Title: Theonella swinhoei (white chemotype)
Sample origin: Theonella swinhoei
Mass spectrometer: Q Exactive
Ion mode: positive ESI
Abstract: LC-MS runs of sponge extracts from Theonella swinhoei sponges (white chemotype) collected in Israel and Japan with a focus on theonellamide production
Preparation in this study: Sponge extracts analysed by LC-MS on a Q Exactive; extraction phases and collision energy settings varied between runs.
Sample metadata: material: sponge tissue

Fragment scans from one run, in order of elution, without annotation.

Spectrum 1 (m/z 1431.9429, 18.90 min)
223.1693 2
263.2011 1
495.3289 4
496.3304 2
513.3391 6
514.3468 1
674.4680 1
709.4489 25
710.4520 12
711.4559 3
718.4557 2
736.4711 1
745.4857 12
746.4891 6
747.4936 1
941.5931 4
942.5980 3
1181.7786 2
1182.7826 2
1368.9171 1
1369.9385 1
1431.9435 100

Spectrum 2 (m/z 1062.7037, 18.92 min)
442.4045 5
561.2856 19
562.2886 7
621.3066 100
622.3098 44
623.3094 8

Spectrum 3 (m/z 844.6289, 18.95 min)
395.3673 11
396.3704 3
411.3606 4
413.3773 39
414.3806 12
442.4038 100
443.4072 35
444.4111 6

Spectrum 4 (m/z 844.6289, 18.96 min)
99.0807 2
395.3666 8
396.3702 3
411.3614 3
413.3771 36
414.3806 13
415.3839 2
442.4035 100
443.4070 38
444.4092 6

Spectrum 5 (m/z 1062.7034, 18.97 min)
442.4059 3
561.2855 20
562.2891 10
621.3067 100
622.3096 48
623.3113 13

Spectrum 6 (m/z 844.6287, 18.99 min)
99.0811 3
393.3528 2
395.3666 11
396.3703 4
411.3618 4
413.3771 38
414.3808 15
415.3829 3
442.4037 100
443.4072 44
444.4101 9

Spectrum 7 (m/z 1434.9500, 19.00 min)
495.3278 3
513.3400 4
709.4484 16
710.4516 12
711.4553 4
745.4852 8
746.4882 7
747.4915 2
941.5948 3
942.6005 3
1182.7957 3
1431.9454 35
1432.9470 100
1434.9504 25

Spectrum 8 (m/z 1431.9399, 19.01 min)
495.3281 5
513.3386 2
673.4636 4
709.4486 15
710.4519 6
717.4548 5
718.4562 3
735.4639 4
736.4683 2
745.4843 9
746.4882 3
941.5928 3
942.5967 2
1145.6991 2
1181.7842 2
1203.7385 3
1204.7421 3
1367.9320 3
1368.9337 4
1369.9313 2
1429.9320 56
1431.9407 100

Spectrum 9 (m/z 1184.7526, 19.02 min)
140.0817 26
425.3769 2
442.4023 3
546.4476 2
561.2856 18
562.2852 7
564.4518 43
565.4557 16
566.4544 2
621.3065 100
622.3096 44
623.3123 5

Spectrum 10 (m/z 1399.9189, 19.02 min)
442.4078 1
495.3312 2
496.3224 1
691.4391 1
703.4426 2
704.4423 2
705.4560 2
706.4598 1
717.4530 4
718.4542 3
731.4673 1
1114.6689 1
1115.6920 2
1116.6962 2
1397.9064 15
1398.2092 1
1399.9170 100

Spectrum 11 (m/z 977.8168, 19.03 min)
112.0508 51
442.4042 8
534.2577 2
536.4208 100
537.4237 40
538.4233 7

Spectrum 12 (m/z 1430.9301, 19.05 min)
495.3278 5
673.4638 5
674.4661 2
709.4482 11
710.4536 2
717.4537 7
718.4559 3
735.4634 6
736.4677 3
745.4840 6
941.5936 2
957.5884 2
1145.6952 3
1146.6951 2
1181.7871 2
1203.7378 4
1204.7402 4
1367.9324 5
1368.9321 5
1369.9315 3
1428.9668 4
1430.9327 100

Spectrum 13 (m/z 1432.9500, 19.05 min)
495.3277 6
496.3320 2
513.3385 3
673.4618 4
674.4680 4
709.4480 19
710.4517 8
717.4540 6
718.4562 4
735.4631 4
736.4662 3
745.4842 10
746.4871 5
941.5959 3
1146.6949 3
1181.7870 2
1204.7424 3
1368.9364 5
1369.9385 3
1429.9336 27
1430.9346 91
1432.9440 100

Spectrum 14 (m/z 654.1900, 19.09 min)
59.0500 4
92.1052 4
117.0913 3
118.0865 5
133.0856 4
453.4087 3
494.1523 4
520.1315 18
521.1346 9
522.1315 12
523.1319 4
564.2713 3
565.2762 12
566.2786 5
594.1680 100
595.1714 38
596.1678 50
621.1536 3
654.1838 10

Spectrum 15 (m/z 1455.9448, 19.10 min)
109.1015 1
123.0810 1
223.1696 2
263.2018 1
495.3320 1
539.3551 2
717.4518 4
718.4553 1
759.4966 1
761.4830 5
762.4926 2
1128.7009 1
1134.1627 1
1171.7181 2
1172.7181 1
1233.8285 1
1234.8242 1
1241.7937 1
1397.9044 1
1453.9666 20
1455.9495 100

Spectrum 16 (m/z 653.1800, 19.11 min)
59.0499 3
118.0865 3
494.1497 6
520.1311 19
521.1350 8
522.1327 10
536.4193 3
564.2727 28
564.4553 2
565.2762 17
566.2847 6
589.2789 2
594.1680 100
595.1707 39
651.2822 8
653.1832 25

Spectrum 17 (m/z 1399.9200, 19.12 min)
481.3163 1
495.3295 2
703.4376 5
704.4413 2
705.4504 3
717.4534 7
718.4545 3
1113.6707 2
1114.6746 2
1115.6857 2
1116.6886 2
1397.9059 57
1399.9148 100

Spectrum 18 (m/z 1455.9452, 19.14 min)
223.1695 1
263.2000 1
495.3319 1
505.6688 1
539.3556 1
717.4509 4
718.4605 1
719.4672 1
761.4827 7
762.4910 3
876.9645 1
939.5898 1
1154.1593 1
1171.7225 3
1172.7205 2
1173.7053 1
1397.8984 1
1399.9132 1
1437.9313 1
1440.9634 1
1453.9816 5
1455.9492 100

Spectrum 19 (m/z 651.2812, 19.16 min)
494.1518 4
501.2286 5
502.2316 3
520.1313 19
521.1346 7
551.2637 2
552.2697 3
563.2260 6
564.2729 100
565.2764 55
566.2830 24
567.2886 4
579.3029 2
589.2808 4
594.1677 83
623.2811 4
651.2800 25

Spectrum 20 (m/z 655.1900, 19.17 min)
89.0602 3
118.0865 5
216.1335 2
453.4095 4
494.1501 6
496.1508 3
520.1313 18
521.1350 11
522.1328 15
523.1348 7
552.2707 3
565.2786 9
566.2838 29
567.2890 9
568.2914 3
594.1685 100
595.1707 47
596.1669 68
597.1697 23
653.1791 20
653.2897 7
655.1816 17

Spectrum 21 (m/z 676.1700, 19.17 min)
59.0500 2
70.0657 3
89.0602 3
92.1053 13
109.1011 3
115.0867 10
117.0919 2
133.0859 3
416.1715 3
548.2765 8
569.2528 3
570.2562 33
571.2607 8
587.2574 5
600.1553 100
601.1581 40
602.1557 51
612.2703 9
616.1558 3
640.0448 2
674.5034 3
674.6226 5

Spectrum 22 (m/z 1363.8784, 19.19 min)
95.0861 1
123.0807 1
183.1382 1
223.1693 3
263.2015 2
495.3301 4
513.3396 4
600.1577 2
651.4073 16
652.4117 6
653.4180 2
709.5618 2
735.4643 24
736.4685 12
737.4695 3
873.5297 5
874.5328 3
1207.7928 3
1208.8163 3
1345.8707 1
1361.8979 3
1363.8844 100

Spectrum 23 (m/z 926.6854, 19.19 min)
393.3503 2
395.3673 9
411.3626 4
413.3771 34
414.3803 10
442.4036 100
443.4071 33
444.4121 4

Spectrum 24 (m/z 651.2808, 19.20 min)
494.1537 2
501.2280 6
502.2321 3
505.2582 2
520.1318 9
521.1339 3
522.1316 5
536.2394 2
537.2486 2
551.2626 3
563.2278 6
564.2734 100
565.2767 61
566.2838 32
567.2891 10
579.2930 2
589.2794 2
593.2734 3
594.1685 34
595.1704 13
623.2868 3
651.2795 24

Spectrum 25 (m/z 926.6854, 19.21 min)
133.1010 2
395.3675 10
396.3677 3
411.3621 3
413.3772 36
414.3806 14
415.3849 2
442.4038 100
443.4070 41
444.4105 6

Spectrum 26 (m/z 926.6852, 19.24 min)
99.0810 3
133.1012 3
395.3661 9
396.3716 5
411.3626 4
413.3774 36
414.3811 16
415.3829 3
442.4038 100
443.4072 41
444.4108 9

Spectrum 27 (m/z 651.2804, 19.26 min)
493.2588 6
494.2654 3
502.2348 3
520.1354 2
537.2500 5
538.2535 2
547.2347 5
548.2372 4
551.2645 3
564.2656 4
565.2775 67
566.2867 100
567.2906 41
568.2944 9
593.2757 10
594.1677 12
594.2774 4
595.1729 5
596.1685 6
607.2548 9
608.2606 4
624.2849 2

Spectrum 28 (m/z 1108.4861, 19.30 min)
92.1049 13
498.2722 65
499.2733 29
502.4035 21
503.4078 15
611.3561 61
612.3591 30
693.3879 7
726.4171 23
727.4148 14
809.4532 7
835.4399 7
865.4662 5
965.5082 55
966.5111 59
967.5078 20
991.4899 92
992.4957 65
993.4877 26
1072.5045 22
1073.5073 22
1108.4849 100

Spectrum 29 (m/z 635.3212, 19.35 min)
69.0454 1
89.0603 1
92.1050 1
166.0975 1
207.1858 3
212.1395 1
261.2327 1
533.2598 1
546.4434 1
561.2857 23
562.2881 10
563.2982 5
564.3032 2
589.2817 2
607.2946 1
633.5727 2
635.3220 100

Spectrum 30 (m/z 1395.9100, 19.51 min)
107.0859 2
109.1014 2
123.0808 3
145.1012 2
223.1687 7
263.2009 4
495.3285 5
699.4409 6
700.4436 2
717.4537 11
718.4586 4
1109.6747 5
1110.6760 4
1393.9104 100
1395.9152 80

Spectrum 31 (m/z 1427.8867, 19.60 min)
263.2016 1
717.4564 1
733.4252 4
734.4366 2
955.5537 2
1143.6656 3
1144.6689 3
1205.7494 1
1206.7640 1
1214.7319 1
1425.9215 4
1427.8969 100

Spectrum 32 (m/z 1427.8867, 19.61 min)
230.2514 1
288.0390 1
342.0680 1
495.3375 1
733.4312 6
734.4377 1
789.7531 1
893.7237 1
955.5609 1
1143.6665 4
1144.6613 2
1145.6735 2
1380.7390 1
1425.9159 1
1427.8975 100

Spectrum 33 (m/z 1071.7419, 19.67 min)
138.0219 100
139.0248 3
536.3714 44
537.3768 18
538.3782 4

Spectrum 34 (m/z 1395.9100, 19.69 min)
97.0653 2
107.0859 3
109.1017 2
123.0808 3
125.0963 2
223.1697 4
224.1737 3
263.2010 3
495.3312 3
699.4406 5
700.4483 3
701.4749 3
717.4534 9
718.4575 5
719.4644 2
1109.6729 4
1110.6746 4
1393.9102 100
1395.9160 79

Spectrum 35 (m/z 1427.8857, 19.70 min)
354.9118 1
642.5262 1
733.4296 6
733.9595 1
734.4394 3
736.4210 1
955.5583 1
956.5491 1
1143.6578 6
1144.6732 5
1145.6655 2
1205.7633 1
1214.7635 1
1318.2072 1
1427.8978 100

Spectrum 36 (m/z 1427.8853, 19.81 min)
122.8405 3
294.2959 3
748.9537 3
997.9991 3
1143.6444 5
1310.4482 4
1427.8959 100

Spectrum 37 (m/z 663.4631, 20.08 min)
73.0290 24
149.0392 4
460.4932 4
604.7948 5
663.4645 100

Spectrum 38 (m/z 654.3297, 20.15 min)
75.0364 5
92.1129 12
98.0069 5
109.9842 5
177.1637 5
393.0814 5
469.1109 6
525.1786 27
581.2427 100
582.2452 29
637.3063 32
638.3054 11

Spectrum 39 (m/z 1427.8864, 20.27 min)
128.0778 1
203.1966 1
473.0786 1
660.6150 1
733.4332 5
734.4478 1
772.8066 1
816.5604 1
919.6370 1
1046.1090 1
1102.5481 1
1143.6527 2
1144.6603 2
1205.7631 1
1427.8964 100

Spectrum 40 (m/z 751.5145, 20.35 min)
58.8998 1
73.0291 13
95.8668 1
168.9185 2
188.9580 2
209.9804 2
394.7845 2
475.0667 2
545.3486 2
557.4269 2
751.5162 100

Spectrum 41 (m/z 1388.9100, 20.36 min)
97.0651 4
107.0858 5
109.1015 3
123.0805 6
133.1010 3
145.1010 3
147.1165 3
155.1063 3
159.1167 3
161.1322 3
183.1385 4
223.1688 11
263.2002 7
495.3282 4
691.4385 5
692.4411 3
717.4528 4
718.4573 3
1102.6725 3
1385.9069 26
1386.9077 100
1388.9104 29

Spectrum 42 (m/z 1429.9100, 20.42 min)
717.4562 1
733.4308 3
734.4347 2
735.4669 5
1143.6678 1
1144.6591 1
1145.6799 3
1146.6995 1
1427.8973 58
1429.9159 100

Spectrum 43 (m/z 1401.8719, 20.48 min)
655.6953 1
707.4177 3
708.4172 1
733.4350 2
734.4336 1
929.5460 1
962.9600 1
1111.2106 1
1117.6442 4
1118.6453 3
1119.6445 1
1155.1168 1
1401.8795 100

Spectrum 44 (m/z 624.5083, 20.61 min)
96.1147 2
114.0666 33
186.1235 100
187.1261 11
281.2937 4
436.7298 3
439.3919 15
440.3963 4
578.5065 6
605.2720 3
624.5081 40

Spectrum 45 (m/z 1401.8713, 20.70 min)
211.9084 1
250.9563 1
282.0989 1
441.9817 1
733.4330 2
929.5503 2
1060.2120 1
1117.6572 2
1118.6425 2
1179.7677 1
1401.8796 100

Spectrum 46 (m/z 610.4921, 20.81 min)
59.0570 2
92.1121 8
105.1292 3
108.9501 2
114.0663 36
172.1076 75
173.1114 6
182.2285 3
186.1235 100
187.1274 5
213.8045 3
267.8654 3
309.7094 3
325.2716 4
355.0731 3
425.3779 14
426.3818 6
439.3929 15
610.4944 76

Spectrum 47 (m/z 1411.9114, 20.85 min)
175.0116 2
183.2309 2
387.9126 2
495.3288 16
496.3351 9
502.9104 2
717.4525 40
718.4580 26
719.4680 22
720.4730 8
939.5706 2
940.5807 3
941.6037 3
1127.6837 6
1128.6937 10
1129.6986 13
1130.7056 9
1190.7937 2
1198.7736 2
1411.9255 100

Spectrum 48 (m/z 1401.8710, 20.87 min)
707.4164 2
733.4339 1
734.4385 1
748.3961 1
929.5421 1
1106.6066 1
1117.6453 3
1118.6564 2
1119.6483 1
1399.9087 1
1401.8806 100

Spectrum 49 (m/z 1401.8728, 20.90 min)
195.8195 1
707.4141 3
721.4826 1
733.4311 2
734.4370 1
784.6837 1
845.1727 1
929.5390 1
930.5449 1
941.2337 1
1117.6493 4
1118.6532 3
1119.6379 1
1188.7430 1
1206.7826 1
1261.5096 1
1401.8802 100

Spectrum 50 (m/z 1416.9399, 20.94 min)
495.3287 3
717.4536 3
718.4554 3
719.4670 5
720.4730 4
1130.7025 3
1413.9371 37
1414.9376 100
1416.9406 25

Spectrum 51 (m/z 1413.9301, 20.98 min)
495.3286 4
496.3330 1
717.4539 7
718.4565 3
719.4677 4
720.4706 1
939.5643 1
941.6031 1
942.5966 1
1127.6840 1
1128.6849 1
1129.6971 3
1130.7013 2
1189.7885 1
1199.7638 1
1411.9224 34
1413.9331 100

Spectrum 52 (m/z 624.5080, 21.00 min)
114.0663 6
186.0876 2
186.1235 24
439.3943 3
545.2544 12
546.2584 5
562.2883 22
563.2924 8
573.2493 3
578.5040 2
605.2761 6
606.2785 4
622.3096 100
624.5110 9

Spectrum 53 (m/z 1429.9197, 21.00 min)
223.1695 1
495.3330 1
496.3347 1
673.4609 1
717.4497 3
718.4627 1
733.4376 2
734.4426 1
735.4632 6
736.4723 2
1077.0824 1
1099.6521 1
1143.6650 1
1145.6824 2
1146.6702 1
1160.9161 1
1207.8203 1
1367.9446 1
1368.9482 1
1426.9673 1
1427.9044 26
1429.9209 100

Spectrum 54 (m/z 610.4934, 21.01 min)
89.0602 3
114.0664 29
172.1079 35
173.1116 4
186.1236 100
187.1274 10
239.0950 2
299.0626 2
355.0694 10
356.0702 3
425.3766 16
426.3813 5
439.3938 6
440.3971 3
563.4295 3
567.2963 5
578.4714 4
610.4938 55

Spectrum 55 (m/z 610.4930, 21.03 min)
91.0580 3
114.0664 30
172.1079 35
173.1117 3
186.1236 100
187.1271 8
239.0947 3
299.0624 3
355.0696 8
356.0710 3
425.3767 12
426.3833 5
439.3946 5
567.3005 6
578.4672 3
608.4825 4
610.4941 62

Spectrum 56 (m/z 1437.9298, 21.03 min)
223.1692 1
495.3310 3
717.4518 6
718.4615 2
743.4696 5
744.4798 2
965.5946 1
1153.7047 4
1154.6973 3
1155.7147 1
1223.7852 1
1437.9365 100

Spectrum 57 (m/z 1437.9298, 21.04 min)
495.3280 5
717.4515 6
718.4614 3
743.4696 5
744.4731 3
745.4882 1
965.5956 1
966.6006 1
1109.6813 1
1153.7070 4
1154.7031 4
1155.7129 2
1223.7811 1
1224.7802 1
1225.7878 1
1437.9363 100

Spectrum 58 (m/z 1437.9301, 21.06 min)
495.3294 6
496.3373 2
717.4540 7
718.4590 4
719.4637 1
743.4683 7
744.4734 3
745.4835 2
965.5906 2
966.6107 1
1153.7073 4
1154.7109 4
1155.7041 3
1156.7178 1
1190.8019 1
1223.7749 1
1224.7821 1
1420.9399 1
1437.9365 100

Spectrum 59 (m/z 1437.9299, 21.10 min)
433.2188 2
495.3297 15
496.3333 8
717.4528 18
718.4567 14
719.4651 5
743.4700 14
744.4731 12
745.4810 7
965.6013 4
966.6045 4
967.6042 4
1153.7101 6
1154.7079 14
1155.7092 9
1156.7227 3
1190.8088 2
1191.7991 1
1224.7885 3
1225.7887 3
1385.9209 2
1437.9393 100

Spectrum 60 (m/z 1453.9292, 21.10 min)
408.6763 1
495.3318 3
699.4390 1
717.4569 4
718.4558 1
722.0374 1
757.4869 1
1115.9388 1
1127.6964 1
1167.7184 1
1169.6963 2
1170.6898 1
1257.2113 1
1385.9064 27
1386.9072 25
1387.1952 1
1387.9138 11
1393.9135 4
1394.9034 4
1395.9276 2
1451.9542 20
1453.9305 100
